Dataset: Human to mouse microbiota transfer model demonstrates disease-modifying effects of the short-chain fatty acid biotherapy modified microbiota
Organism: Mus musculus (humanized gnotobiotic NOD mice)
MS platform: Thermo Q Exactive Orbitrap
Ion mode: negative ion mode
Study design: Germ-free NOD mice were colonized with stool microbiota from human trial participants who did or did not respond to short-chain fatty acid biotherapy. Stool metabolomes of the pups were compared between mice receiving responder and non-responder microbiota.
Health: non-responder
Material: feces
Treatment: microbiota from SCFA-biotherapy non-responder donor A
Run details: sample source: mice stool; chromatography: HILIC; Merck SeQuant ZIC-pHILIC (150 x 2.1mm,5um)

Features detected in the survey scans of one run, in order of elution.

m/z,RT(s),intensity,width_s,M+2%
87.0085,304,3.7e5,39,-
200.0926,305,1.9e6,26,-
348.1083,305,1.2e6,25,-
304.0825,305,1.0e6,14,-
232.0625,305,6.1e5,36,-
292.0827,305,6.1e5,26,-
305.0671,305,6.1e5,22,-
295.2277,305,5.3e5,25,-
299.1279,305,4.5e5,55,-
353.2694,305,4.4e5,12,-
318.0979,306,1.0e6,33,-
347.0768,306,1.1e6,34,-
483.3107,306,8.8e5,24,-
361.0920,306,8.6e5,38,-
459.3748,306,8.0e5,49,-
281.1295,306,6.4e5,21,-
291.0875,306,6.3e5,15,-
313.2382,306,5.7e5,26,-
359.1255,306,5.4e5,4,-
299.2592,306,4.8e5,24,-
272.1608,306,4.8e5,21,-
297.0612,306,4.4e5,11,-
554.1396,306,4.4e5,23,-
425.2525,306,3.9e5,27,-
339.0718,307,1.4e6,72,-
365.1358,307,8.1e5,31,-
215.1398,307,7.2e5,27,-
296.1135,307,6.2e5,20,-
369.1182,307,4.7e5,9,-
378.0924,307,4.4e5,5,-
329.2490,307,4.1e5,9,-
347.1358,308,2.2e6,18,-
184.0976,308,6.2e5,21,-
288.0876,308,4.2e5,8,-
556.3246,308,4.2e5,5,-
375.1555,308,4.2e5,7,-
397.1128,309,6.8e5,28,-
282.6400,309,6.7e5,25,-
312.1435,309,4.3e5,9,-
549.2371,309,4.3e5,11,-
355.1025,310,8.2e5,75,-
480.3129,310,7.6e5,45,-
158.0946,310,3.8e5,7,-
337.0917,311,1.2e6,36,-
486.3301,311,5.4e5,30,-
607.4111,311,5.2e5,52,-
159.1024,311,3.3e5,16,-
259.1550,312,2.5e6,28,-
395.2430,312,7.2e5,39,-
114.0684,312,7.1e5,25,-
312.1078,312,6.1e5,42,-
197.0817,312,5.3e5,18,-
281.1019,312,4.7e5,27,-
406.1971,312,4.7e5,9,-
235.1699,312,4.3e5,23,-
364.1857,312,4.0e5,7,-
431.0973,312,3.7e5,11,-
329.0667,312,3.7e5,50,-
245.0480,312,3.5e5,13,-
385.1130,312,3.5e5,5,-
245.1033,312,3.4e5,5,-
257.1384,313,1.3e6,21,-
809.4685,313,9.2e5,45,-
291.0534,313,8.7e5,28,-
335.0773,313,6.5e5,30,-
255.0509,313,5.8e5,75,-
372.2139,313,5.2e5,24,-
309.0615,313,4.3e5,10,-
375.1775,314,1.3e6,40,-
212.0924,314,7.5e5,67,-
348.1406,314,5.7e5,16,-
366.1188,314,5.6e5,27,-
326.1235,314,5.0e5,19,-
472.3505,314,5.0e5,38,-
619.4207,314,4.6e5,44,-
229.1079,314,4.1e5,22,-
216.0333,314,4.0e5,15,-
312.1575,314,3.0e5,5,-
274.1294,315,6.2e5,25,-
311.1489,315,4.9e5,5,-
354.1187,315,4.4e5,18,-
329.1596,315,3.9e5,7,-
221.0822,315,3.5e5,23,-
235.0812,315,3.3e5,16,-
649.2731,315,3.3e5,8,-
279.0992,316,6.4e5,21,-
376.1034,316,6.0e5,39,-
301.0922,316,4.3e5,10,-
346.1301,316,4.2e5,6,-
123.0449,316,4.2e5,13,-
229.1442,316,2.2e6,29,-
252.0596,316,1.7e6,31,-
244.0823,316,1.4e6,41,-
304.0683,316,5.0e5,20,-
298.1296,316,4.8e5,41,-
285.1114,316,4.2e5,8,-
224.0561,316,4.1e5,73,-
369.1182,316,4.0e5,15,-
251.0922,316,3.9e5,11,-
263.0922,316,3.1e5,5,-
329.0866,316,3.1e5,7,-
277.1206,316,3.0e5,8,-
324.0802,317,6.5e5,22,-
149.0275,317,3.6e5,9,-
294.0700,317,3.2e5,5,-
281.0663,318,8.9e5,73,-
810.4701,318,4.7e5,40,-
330.0987,318,4.7e5,20,-
289.0935,318,4.3e5,22,-
233.0661,318,4.3e5,14,-
317.0678,318,4.0e5,8,-
343.1517,318,3.5e5,9,-
378.0930,318,2.9e5,6,-
182.0822,318,2.8e5,5,-
270.0972,319,1.3e6,70,-
215.1287,319,5.1e5,38,-
327.1567,319,4.7e5,12,-
310.1276,319,4.5e5,8,-
96.9695,319,4.1e5,46,-
304.1182,319,3.4e5,9,-
433.1126,319,3.2e5,6,-
259.1302,319,3.1e5,21,-
256.0817,320,9.0e5,75,-
324.1074,320,7.8e5,13,-
322.0924,320,6.7e5,25,-
257.1142,320,4.0e5,5,-
253.1194,320,2.7e5,7,-
288.1895,321,1.6e6,53,-
313.1082,321,1.1e6,49,-
302.1718,321,5.1e5,36,-
315.0713,321,3.8e5,60,-
352.1390,321,3.5e5,21,-
359.1247,322,4.5e5,37,-
249.0765,322,2.8e5,6,-
474.3660,323,1.1e6,58,-
123.9018,323,9.9e5,45,-
322.1421,323,5.9e5,12,-
296.0857,323,5.0e5,20,-
333.1463,323,3.8e5,27,-
164.0714,323,3.2e5,25,-
262.1084,323,3.0e5,11,-
172.0979,323,2.8e5,7,-
189.0402,324,3.0e5,22,-
515.2979,325,3.5e5,5,-
310.1286,326,3.1e5,8,-
396.1285,326,2.9e5,5,-
436.2824,326,2.8e5,5,-
440.2697,326,2.7e5,8,-
196.0940,327,3.7e5,12,-
293.1147,327,3.3e5,19,-
406.2672,327,3.1e5,19,-
411.2377,327,2.9e5,22,-
424.2462,328,7.7e5,38,-
568.3018,328,2.9e5,14,-
346.1299,328,2.9e5,21,-
313.1651,328,2.7e5,9,-
125.8996,329,6.1e5,42,-
284.1477,329,6.0e5,25,-
291.1436,329,3.8e5,25,-
556.3245,329,3.8e5,19,-
380.0995,329,3.5e5,13,-
284.0773,330,3.6e5,15,-
515.2948,330,3.4e5,15,-
422.2648,330,2.9e5,15,-
317.0676,331,3.0e5,17,-
314.0674,332,2.9e5,11,-
358.1974,333,3.3e5,19,-
319.1301,333,3.1e5,12,-
323.1615,334,2.9e5,15,-
331.1514,334,2.9e5,7,-
303.1810,334,2.8e5,5,-
234.1094,335,6.0e5,28,-
327.2168,335,2.9e5,18,-
235.1181,335,2.9e5,15,-
125.0355,335,2.8e5,9,-
299.0560,335,2.8e5,34,-
433.1123,335,2.7e5,11,-
431.0969,336,3.0e5,17,-
251.0762,336,2.8e5,5,-
94.9804,336,1.7e6,99,-
257.1481,336,5.8e5,25,-
319.0827,336,3.5e5,18,-
390.1185,336,3.3e5,6,-
434.1451,336,2.9e5,13,-
423.2014,336,2.9e5,15,-
327.1564,337,2.7e5,13,-
267.0991,340,2.7e5,7,-
277.1211,342,2.9e5,24,-
263.1401,343,2.7e5,10,-
345.2275,346,4.9e5,38,-
275.0770,346,3.5e5,8,-
141.0192,346,3.0e5,10,-
203.1286,347,8.0e5,10,-
465.3223,347,3.2e5,7,-
301.1440,348,1.4e6,23,-
229.1555,348,1.3e6,12,-
115.0762,348,8.8e5,10,-
344.2156,348,4.4e5,25,-
609.1445,348,3.5e5,14,-
179.0712,348,2.8e5,6,-
